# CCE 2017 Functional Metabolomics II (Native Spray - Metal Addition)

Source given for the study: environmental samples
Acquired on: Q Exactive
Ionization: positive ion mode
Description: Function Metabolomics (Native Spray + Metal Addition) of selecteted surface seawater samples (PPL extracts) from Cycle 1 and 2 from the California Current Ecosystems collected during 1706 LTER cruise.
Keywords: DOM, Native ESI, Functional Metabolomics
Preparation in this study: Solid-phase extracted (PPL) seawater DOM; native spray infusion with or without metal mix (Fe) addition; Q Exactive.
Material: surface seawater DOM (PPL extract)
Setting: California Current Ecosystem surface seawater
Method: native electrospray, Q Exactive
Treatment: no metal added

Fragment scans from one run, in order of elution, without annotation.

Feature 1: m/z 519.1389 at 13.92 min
299.062|100.0
167.056|29.6
149.045|21.7
344.977|18.4
91.058|13.4
281.051|11.5
283.032|10.3
415.035|9.4
239.094|9.1
311.878|9.0
311.847|7.9
77.967|7.2
359.029|5.5
225.043|5.3
311.907|5.2
77.970|4.8
311.809|4.4
270.746|3.7
475.331|3.6
342.334|3.2
159.856|3.1

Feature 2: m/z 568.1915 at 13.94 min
300.062|100.0
299.062|90.2
356.071|88.2
237.079|84.9
238.080|68.7
91.058|59.2
355.070|46.1
372.101|40.2
286.010|39.9
223.064|37.7
285.010|35.8
167.055|29.0
224.063|23.7
225.043|22.5
371.100|19.0
416.035|17.9
149.045|17.5
226.044|17.4
360.030|14.0
281.052|13.2
344.975|11.9
374.082|10.6

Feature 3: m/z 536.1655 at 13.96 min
299.062|100.0
167.055|23.1
149.045|18.2
281.051|14.6
344.977|13.7
415.037|12.9
91.058|9.9
359.029|8.3
239.095|6.9
283.030|5.8
503.108|5.7
225.043|4.3
223.063|4.3
221.085|3.9
341.017|1.1
519.140|1.0

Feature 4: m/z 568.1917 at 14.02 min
299.062|100.0
237.079|78.7
355.070|60.0
285.010|38.1
91.058|34.4
223.064|30.0
225.043|19.5
167.056|19.0
371.100|18.9
281.052|15.7
359.028|14.6
149.045|12.3
344.977|10.8
415.038|9.7
373.080|8.8
239.096|7.6
268.979|6.9
233.190|6.4
311.864|6.2
215.179|5.9
297.082|5.5
303.021|5.0

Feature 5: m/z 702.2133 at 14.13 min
355.070|100.0
359.028|68.2
91.058|66.7
299.062|66.1
285.009|61.4
223.064|44.2
429.088|34.9
371.101|32.1
225.043|29.7
167.055|22.9
149.045|14.0
268.978|13.8
297.082|10.3
281.051|10.3
445.120|9.9
373.080|9.6
303.020|7.7
227.022|7.0
341.017|7.0
342.997|6.1
283.030|4.8
324.985|4.1

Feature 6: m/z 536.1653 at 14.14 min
299.062|100.0
167.055|23.5
149.045|19.1
281.051|16.0
344.976|14.8
415.037|12.9
91.058|9.9
359.028|7.8
239.095|7.3
283.030|6.7
503.107|5.7
223.064|4.5
225.043|4.2
221.084|3.8
227.023|1.1
267.000|1.0

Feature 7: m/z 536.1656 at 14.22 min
299.061|100.0
167.055|24.0
149.045|18.4
344.976|14.7
281.051|14.1
415.037|13.1
91.058|10.6
239.095|8.2
359.028|7.8
283.030|7.1
503.106|5.5
225.043|4.3
223.063|3.9
221.084|3.3
227.022|1.6
297.081|1.2
519.136|1.1

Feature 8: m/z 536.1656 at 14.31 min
299.061|100.0
167.055|24.2
149.045|16.7
344.976|14.9
281.051|14.4
415.037|13.0
91.058|10.2
359.028|8.6
239.095|8.3
283.030|6.1
503.106|5.5
223.063|4.5
225.043|4.1
221.085|3.4
311.885|1.5
227.022|1.3
297.082|1.2
311.846|1.2
342.998|1.1

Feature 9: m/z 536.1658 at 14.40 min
299.062|100.0
167.056|25.3
149.045|17.8
344.976|15.7
281.051|14.1
415.037|13.2
91.058|11.5
359.028|7.9
239.095|6.9
283.030|6.5
503.106|5.4
225.042|4.6
223.064|3.9
221.085|3.1
311.909|1.7
322.078|1.1
267.000|1.1
311.941|1.1
341.019|1.0
285.010|1.0

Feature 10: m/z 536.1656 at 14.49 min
299.062|100.0
167.056|24.5
149.045|16.8
281.051|15.1
344.976|14.0
415.037|12.3
91.058|11.7
239.095|7.9
359.029|7.5
283.029|5.6
503.109|5.1
223.064|4.0
225.044|3.3
221.085|3.0
311.915|2.1
227.022|1.4
311.948|1.4
341.016|1.3
285.010|1.2
77.970|1.0
342.997|1.0
281.080|1.0

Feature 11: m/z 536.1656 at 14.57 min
299.062|100.0
167.055|24.6
149.045|16.6
344.977|15.8
281.051|15.3
415.037|13.4
91.058|10.5
359.029|8.3
283.030|7.8
239.095|7.4
503.107|7.3
225.043|4.3
223.065|3.4
221.085|3.3
311.906|3.0
311.946|2.2
77.978|1.9
227.022|1.4
77.972|1.4
311.975|1.3
297.082|1.2
322.078|1.1

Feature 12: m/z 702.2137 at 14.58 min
355.070|100.0
359.028|66.8
285.010|64.2
91.058|62.3
299.062|60.1
223.064|49.8
429.089|33.3
225.043|32.0
371.102|29.9
167.055|22.0
268.980|12.3
281.052|10.6
297.084|10.5
373.081|10.3
149.046|9.7
312.008|9.2
445.121|8.4
227.023|7.9
341.019|7.8
77.999|7.2
303.021|6.1
77.994|5.7

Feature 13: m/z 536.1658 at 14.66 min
299.062|100.0
167.055|25.5
149.045|18.2
281.051|16.0
344.976|14.4
415.036|11.8
91.058|9.6
359.028|8.5
239.095|8.1
283.030|7.1
225.043|6.1
503.111|5.8
223.064|4.3
221.084|3.0
311.932|2.5
311.899|2.0
77.980|1.4
400.271|1.3
77.976|1.3
311.861|1.1
101.066|1.1
227.021|1.1

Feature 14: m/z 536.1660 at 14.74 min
299.062|100.0
167.055|23.8
149.045|18.4
281.051|14.6
344.977|14.2
415.037|12.8
91.058|9.1
359.029|7.1
239.095|6.3
283.031|5.4
223.064|4.3
225.044|3.6
503.107|3.3
221.085|2.8
311.937|2.7
311.894|2.0
77.980|1.9
311.972|1.9
312.002|1.6
345.016|1.3
77.994|1.3
77.986|1.2

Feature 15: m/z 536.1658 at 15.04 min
299.062|100.0
167.055|25.3
149.045|19.9
344.977|18.0
281.051|17.4
415.037|14.0
91.058|11.4
359.028|9.0
239.095|7.7
283.031|6.6
223.064|5.6
503.108|5.0
311.943|4.2
225.043|3.8
221.084|3.7
311.984|3.2
312.014|2.4
77.988|2.1
77.982|1.9
311.902|1.9
519.141|1.6
227.023|1.4

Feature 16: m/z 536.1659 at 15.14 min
299.062|100.0
167.056|23.4
149.045|17.8
281.051|15.0
344.976|15.0
415.037|12.7
91.058|10.0
359.029|8.3
239.095|7.6
283.030|6.0
503.107|5.9
225.043|4.5
223.064|4.2
221.085|3.5
341.018|1.1
227.022|1.1

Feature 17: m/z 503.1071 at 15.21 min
299.062|100.0
167.055|46.6
149.045|34.5
344.976|27.4
91.058|22.1
415.037|17.2
281.051|15.8
239.095|13.1
359.028|11.7
283.030|8.9
221.084|6.6
266.999|1.8
503.104|1.8
341.018|1.6
342.996|1.5
225.043|1.4
324.987|1.3
314.277|1.2
326.966|1.1

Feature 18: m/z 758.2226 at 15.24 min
299.062|100.0
184.073|44.8
359.028|35.7
91.058|28.5
167.055|27.6
149.045|23.1
239.095|20.7
225.043|18.5
281.051|14.1
355.070|13.9
344.977|13.0
429.088|12.9
415.037|11.8
221.084|10.0
285.010|9.7
503.107|6.0
283.031|5.1
227.022|5.0
86.097|4.5
341.017|3.8
342.998|3.4
324.987|2.4

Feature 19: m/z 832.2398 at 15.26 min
355.070|100.0
299.062|83.1
239.095|50.4
91.058|49.9
285.010|36.4
167.056|29.9
359.028|24.8
221.084|20.6
225.043|19.3
149.045|18.7
344.976|14.7
415.036|11.3
281.051|10.8
373.080|9.7
418.996|8.6
268.978|8.3
184.073|8.1
429.089|5.8
283.030|5.4
303.021|3.7
227.022|3.3
324.986|2.9

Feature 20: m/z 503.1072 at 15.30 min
299.062|100.0
167.055|46.6
149.045|31.4
344.976|26.7
91.058|22.6
415.037|15.7
281.051|12.8
239.095|11.9
359.029|10.2
283.030|8.8
221.084|5.5
314.277|3.4
266.999|1.9
503.108|1.5
341.017|1.3
342.996|1.2
225.042|1.2
117.055|1.1
326.964|1.1

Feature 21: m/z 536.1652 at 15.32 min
299.062|100.0
167.055|22.1
149.045|20.3
281.051|17.3
344.976|15.5
415.036|13.0
359.028|8.4
239.095|7.8
91.058|6.9
503.108|6.0
283.030|5.9
225.043|4.7
223.064|4.4
221.084|3.7
341.018|1.1

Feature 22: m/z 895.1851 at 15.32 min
167.056|100.0
91.058|99.3
149.045|67.2
239.095|44.7
299.062|33.5
595.935|28.5
221.084|27.9
225.043|20.9
300.062|17.0
594.937|15.6
684.009|14.6
344.977|14.5
461.952|14.3
460.952|13.7
240.097|13.1
168.056|12.2
608.984|10.4
312.000|10.4
609.986|10.0
612.953|9.9
311.971|9.9
613.952|9.8

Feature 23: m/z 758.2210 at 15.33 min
299.062|100.0
184.073|43.7
359.029|39.0
167.055|32.7
91.058|31.0
239.095|23.2
149.045|21.1
225.043|18.5
355.070|14.9
344.976|14.2
281.051|14.0
285.009|13.7
415.037|13.2
429.089|12.3
221.084|10.2
283.030|7.3
503.104|7.0
342.997|4.2
86.097|4.0
227.022|4.0
341.018|3.5
373.081|2.5

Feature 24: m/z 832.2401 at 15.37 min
355.070|100.0
299.062|78.6
239.095|53.7
91.058|41.8
167.055|31.1
285.010|30.1
359.027|25.0
221.084|23.4
149.046|21.3
225.044|14.6
415.036|13.8
373.083|12.1
281.051|11.2
429.089|11.1
344.978|10.8
184.073|10.6
303.020|8.7
418.995|7.7
283.031|7.3
474.244|6.0
539.680|5.9
266.965|5.9

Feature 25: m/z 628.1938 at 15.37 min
355.070|100.0
91.058|62.8
285.010|61.5
223.064|60.4
299.062|47.5
371.101|38.5
359.029|29.2
225.043|27.6
268.978|14.7
357.070|13.8
281.053|12.8
167.056|12.5
429.090|12.2
149.046|11.1
303.022|8.5
297.083|7.6
287.009|7.0
373.082|6.9
311.864|6.1
356.070|5.9
361.027|5.4
227.023|5.3

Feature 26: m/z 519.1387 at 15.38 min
299.062|100.0
167.056|28.9
149.045|24.8
344.976|19.3
91.058|16.7
281.051|14.5
283.030|12.7
415.037|12.5
359.028|7.6
239.094|7.5
225.043|7.1
223.064|4.1
221.085|3.3
267.000|2.7
117.055|2.4
227.022|1.7
114.074|1.1
285.009|1.1

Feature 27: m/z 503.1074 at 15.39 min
299.062|100.0
167.056|46.7
149.045|33.0
344.976|25.0
91.058|22.2
415.036|15.1
359.028|12.3
239.095|11.8
281.051|11.7
283.030|10.0
314.277|8.1
221.085|4.7
311.960|2.9
267.000|2.5
311.989|2.2
311.931|2.2
77.987|2.1
77.991|1.7
417.098|1.6

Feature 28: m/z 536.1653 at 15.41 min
299.062|100.0
167.055|23.9
149.045|19.4
281.051|16.5
344.976|15.5
415.037|12.2
91.058|8.6
359.028|8.5
239.095|7.7
503.107|5.8
283.030|5.6
225.043|4.6
223.064|4.6
221.084|4.2
266.998|1.0

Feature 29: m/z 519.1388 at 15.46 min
299.062|100.0
167.056|31.9
344.977|23.4
149.045|22.0
91.058|17.2
283.031|14.6
281.052|13.1
415.039|10.4
239.096|8.2
225.043|6.1
359.028|5.9
311.999|4.8
311.969|4.3
77.997|3.1
221.084|2.8
223.062|2.5
410.245|2.5
218.175|2.3

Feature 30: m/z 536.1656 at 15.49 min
299.062|100.0
167.055|24.1
149.045|19.4
281.051|15.9
344.976|15.1
415.037|12.6
91.058|10.5
359.028|8.1
239.095|7.8
283.030|6.6
503.107|5.6
223.064|4.4
225.043|4.2
221.084|3.8
267.000|1.2
227.022|1.0
341.018|1.0

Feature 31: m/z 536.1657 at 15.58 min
299.062|100.0
167.055|24.6
149.045|18.9
281.051|15.7
344.976|15.4
415.037|13.3
91.058|10.7
359.028|8.5
239.095|7.5
283.030|6.5
503.107|5.9
225.043|4.6
223.064|4.3
221.084|3.1
519.138|1.1
227.022|1.1
297.083|1.0

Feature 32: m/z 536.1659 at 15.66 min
299.062|100.0
167.055|24.1
149.045|17.2
281.051|14.4
344.976|13.7
415.037|13.5
91.058|10.7
359.029|8.7
239.095|8.0
283.031|5.3
503.107|5.0
223.064|4.3
225.043|4.3
221.084|3.3
519.140|1.3
266.999|1.2

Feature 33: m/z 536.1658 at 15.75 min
299.061|100.0
167.055|25.7
149.045|17.4
281.051|16.1
344.976|14.7
415.037|12.1
91.058|11.0
359.029|9.0
239.095|7.7
283.031|6.4
503.108|5.1
225.043|4.6
223.064|4.3
221.084|3.7
342.996|1.1
227.023|1.1
266.999|1.1

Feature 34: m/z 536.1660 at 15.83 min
299.062|100.0
167.055|24.3
149.045|16.8
281.051|15.6
344.976|14.9
415.036|14.2
91.058|10.8
359.028|8.0
239.095|7.7
283.030|5.8
503.106|4.8
223.064|4.5
225.043|3.9
221.084|3.4
519.139|1.1
266.999|1.0

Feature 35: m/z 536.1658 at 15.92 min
299.062|100.0
167.055|24.5
149.045|17.6
281.051|15.8
344.976|14.4
415.036|12.4
91.058|10.1
359.029|8.7
239.095|8.0
283.030|6.4
503.107|5.1
225.043|5.0
223.064|4.4
221.084|3.3
341.018|1.6
311.927|1.3
227.022|1.3
297.083|1.2
266.999|1.1

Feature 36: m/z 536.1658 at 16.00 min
299.062|100.0
167.055|25.3
149.045|18.2
281.051|15.9
344.976|14.5
415.036|12.6
91.058|10.1
359.028|8.4
239.095|7.1
283.031|6.4
503.108|5.5
225.043|4.2
223.064|3.8
221.084|3.6
519.138|1.4
311.959|1.2
311.919|1.1

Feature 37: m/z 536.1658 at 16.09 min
299.062|100.0
167.055|24.1
149.045|19.3
344.976|15.1
281.051|13.6
415.037|12.0
91.058|9.9
239.095|8.5
359.029|7.3
503.107|5.9
283.030|5.6
225.043|5.1
223.064|4.2
221.085|3.7
311.956|1.6
519.137|1.1

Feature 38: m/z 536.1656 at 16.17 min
299.062|100.0
167.055|26.2
149.045|18.8
344.976|16.7
281.051|16.6
91.058|11.5
415.037|11.0
359.029|9.2
239.095|7.8
283.030|6.6
503.108|5.1
225.043|3.8
221.085|3.5
223.063|3.4
227.022|1.6
266.998|1.5
297.084|1.4
311.949|1.4
77.984|1.2
311.914|1.1

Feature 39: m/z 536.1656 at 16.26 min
299.062|100.0
167.055|25.9
149.045|18.1
344.976|17.4
281.051|14.6
415.037|14.1
91.058|11.4
359.029|10.0
239.095|8.2
283.030|6.5
503.107|6.0
223.064|3.9
221.084|3.8
225.043|3.3
312.005|2.0
341.019|1.6
311.958|1.1
312.039|1.1
297.083|1.1
433.045|1.0

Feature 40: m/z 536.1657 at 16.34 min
299.062|100.0
167.056|25.5
149.045|20.5
281.051|16.9
344.976|14.4
415.036|12.3
91.058|11.8
359.029|8.7
283.030|7.2
239.094|6.9
225.043|5.5
503.106|5.2
223.064|4.1
221.084|2.8
312.002|2.5
312.044|1.8
519.138|1.3
266.999|1.2
78.008|1.2
78.002|1.1
342.994|1.0

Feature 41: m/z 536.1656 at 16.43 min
299.062|100.0
167.056|24.1
149.045|18.1
281.051|14.1
344.977|13.8
415.037|12.2
91.058|10.6
239.095|8.3
359.027|7.4
283.030|5.8
223.064|4.7
221.084|4.6
225.043|4.0
503.109|3.9
312.011|2.2
312.046|1.2
78.009|1.1
78.013|1.1
251.096|1.0

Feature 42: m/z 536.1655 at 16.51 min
299.061|100.0
167.055|24.5
149.045|15.9
344.976|14.3
415.036|14.2
281.051|13.5
91.058|11.2
359.028|8.7
239.095|6.5
283.030|5.5
223.064|4.8
221.083|4.7
503.108|4.6
225.043|4.0
311.971|1.8
267.000|1.3
344.939|1.3
77.985|1.2
311.938|1.1
77.990|1.1
341.018|1.0

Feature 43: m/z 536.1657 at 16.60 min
299.062|100.0
167.055|22.5
149.045|17.5
344.977|15.5
281.051|14.1
415.037|13.1
91.058|9.1
359.029|7.9
239.095|7.6
283.030|5.9
223.064|5.4
503.107|5.3
225.043|4.8
221.084|4.1
311.951|2.2
311.992|1.8
77.989|1.2
342.998|1.2
227.023|1.1
77.998|1.1
297.082|1.1

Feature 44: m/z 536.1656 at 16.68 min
299.061|100.0
167.055|23.1
149.045|17.5
281.051|15.2
344.976|15.2
415.036|13.4
91.058|10.5
359.028|7.9
239.094|7.6
283.030|6.2
503.107|6.1
223.063|5.6
225.043|4.1
221.084|3.6
311.956|2.2
311.997|2.1
312.027|1.4
77.991|1.3
266.998|1.2
341.017|1.2
227.023|1.2
326.967|1.0

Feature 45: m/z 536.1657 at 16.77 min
299.062|100.0
167.055|23.5
281.051|16.6
149.045|16.3
344.976|14.3
415.036|12.2
91.058|9.3
359.029|8.6
239.094|7.1
503.107|6.0
283.031|5.6
223.064|4.7
225.043|3.3
221.085|2.7
311.980|2.3
311.940|1.8
281.080|1.5
77.986|1.4
345.016|1.1
78.000|1.1
312.012|1.1
326.964|1.1

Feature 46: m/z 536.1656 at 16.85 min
299.061|100.0
167.055|23.4
149.045|17.1
344.976|16.6
415.036|13.5
281.051|13.4
91.058|10.9
359.028|10.5
239.095|6.8
503.107|6.7
283.029|5.8
223.063|4.8
225.042|4.2
221.085|3.3
311.945|2.1
311.978|1.9
77.987|1.3
77.983|1.2
295.707|1.0
227.023|1.0

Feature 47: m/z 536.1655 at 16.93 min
299.061|100.0
167.055|24.3
149.045|15.9
281.051|14.3
344.976|13.5
415.037|12.2
359.028|8.3
91.058|7.9
239.094|6.6
283.031|5.8
503.108|5.3
223.063|4.1
221.084|3.6
225.043|3.3
311.982|1.9
311.949|1.7
77.989|1.5
77.984|1.4
297.083|1.4
266.998|1.4
311.915|1.0

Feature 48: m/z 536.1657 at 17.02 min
299.062|100.0
167.056|21.2
149.045|18.7
344.976|15.1
281.051|14.5
415.037|11.8
91.058|9.8
359.029|6.7
239.095|6.6
283.030|6.3
503.110|6.1
223.063|5.2
221.085|4.1
225.043|3.4
341.017|1.4
265.020|1.1
472.787|1.0

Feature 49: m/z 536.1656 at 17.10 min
299.062|100.0
167.056|24.9
149.045|16.2
344.977|13.9
281.051|13.4
415.036|11.8
91.058|9.2
239.095|7.8
359.028|7.4
223.064|6.1
283.031|5.8
225.043|4.4
503.107|4.0
221.084|3.8
311.982|2.6
311.940|2.2
77.986|2.0
78.000|1.6
77.996|1.5
312.013|1.2
267.000|1.2
77.991|1.2

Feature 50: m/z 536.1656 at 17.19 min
299.062|100.0
167.055|24.6
344.976|17.8
149.045|15.3
281.050|14.7
415.036|12.2
91.058|10.7
359.027|8.4
283.030|7.3
239.095|7.2
223.063|4.9
221.085|4.1
503.107|3.5
311.951|3.3
225.042|2.9
311.993|2.6
312.022|1.7
77.990|1.6
78.003|1.6
297.084|1.3
77.999|1.2
309.115|1.2

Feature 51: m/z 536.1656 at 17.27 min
299.062|100.0
167.055|22.6
149.045|18.5
344.976|18.0
281.051|15.1
415.037|11.9
91.058|11.4
359.028|8.5
239.094|7.4
283.030|5.6
223.064|5.3
503.104|4.7
225.043|3.5
221.085|3.5
311.942|3.3
311.986|2.6
77.987|2.2
312.016|2.0
78.001|1.7
519.135|1.5
77.997|1.5
102.887|1.2

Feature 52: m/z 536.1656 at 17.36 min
299.061|100.0
167.055|27.8
149.045|20.5
344.977|16.1
281.051|14.6
415.037|13.4
91.058|10.2
239.095|8.6
359.028|7.8
283.031|6.7
503.107|6.4
225.043|4.7
223.064|4.1
221.085|3.6
311.965|3.3
297.082|2.2
311.930|2.2
77.984|1.9
519.137|1.8
77.988|1.6
374.768|1.2
227.021|1.2

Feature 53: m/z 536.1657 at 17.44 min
299.061|100.0
167.055|25.2
149.045|19.8
344.976|15.2
415.037|14.6
281.050|13.8
91.058|8.9
359.028|7.6
239.094|7.2
283.031|6.8
503.108|5.0
223.064|4.8
225.043|4.3
221.084|3.2
311.965|2.9
311.996|2.3
77.988|2.2
311.930|1.9
227.022|1.7
312.048|1.5
75.027|1.3
77.992|1.3

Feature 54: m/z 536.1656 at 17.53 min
299.062|100.0
167.055|22.9
149.045|19.0
281.050|17.4
344.976|15.1
415.036|14.5
91.058|9.6
359.028|9.4
225.043|6.3
503.106|6.3
239.095|6.2
283.030|6.1
311.978|4.2
223.065|4.2
221.085|3.3
312.011|2.7
311.935|2.6
77.991|1.8
77.985|1.7
312.040|1.6
78.000|1.6
285.010|1.4

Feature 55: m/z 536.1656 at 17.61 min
299.062|100.0
167.055|27.3
149.045|19.6
344.976|14.3
281.051|13.9
415.035|12.4
91.058|12.0
239.095|8.5
359.029|7.3
283.030|6.1
503.109|4.6
311.960|4.4
225.043|4.4
221.085|4.2
223.063|3.1
311.918|2.7
312.025|2.7
311.995|2.5
77.981|2.3
77.986|2.1
341.016|1.7
78.003|1.5

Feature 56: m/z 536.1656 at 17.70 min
299.062|100.0
167.056|25.7
281.051|15.9
149.045|15.5
344.976|14.2
91.058|9.9
239.095|9.3
415.038|9.3
359.028|8.3
283.030|7.3
503.107|6.3
225.043|4.5
223.064|3.5
311.905|3.4
311.864|3.3
221.084|3.2
77.967|3.1
311.934|1.8
77.972|1.7
77.962|1.5
77.977|1.5
77.980|1.4

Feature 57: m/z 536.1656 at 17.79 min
299.062|100.0
167.055|23.1
149.045|18.0
281.051|15.8
344.977|15.3
415.036|13.2
91.058|11.0
359.029|8.7
239.095|6.9
283.030|6.1
503.108|5.9
225.043|4.8
311.956|4.2
223.063|4.1
221.085|3.1
311.993|2.4
77.985|2.3
312.022|2.1
311.910|1.8
519.139|1.7
77.999|1.7
341.017|1.6

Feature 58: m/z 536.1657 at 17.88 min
299.062|100.0
167.056|23.6
149.045|19.1
344.976|14.4
281.051|13.1
415.036|11.2
91.058|9.8
359.029|7.4
239.094|7.2
283.031|6.1
503.106|5.9
225.043|5.6
311.984|4.6
223.064|4.3
221.085|3.7
311.943|2.6
77.992|2.4
77.987|2.0
78.001|1.8
312.043|1.6
312.014|1.6
267.000|1.2

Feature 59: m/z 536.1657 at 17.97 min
299.062|100.0
167.055|24.0
149.045|18.4
281.050|16.5
344.977|15.8
415.037|12.5
91.058|10.4
359.029|9.7
239.095|9.6
283.029|6.5
311.978|4.6
503.107|4.5
225.043|4.5
223.063|4.2
312.010|2.7
312.039|2.7
77.990|2.6
221.085|2.5
311.939|2.4
77.985|2.0
77.995|1.8
78.000|1.6
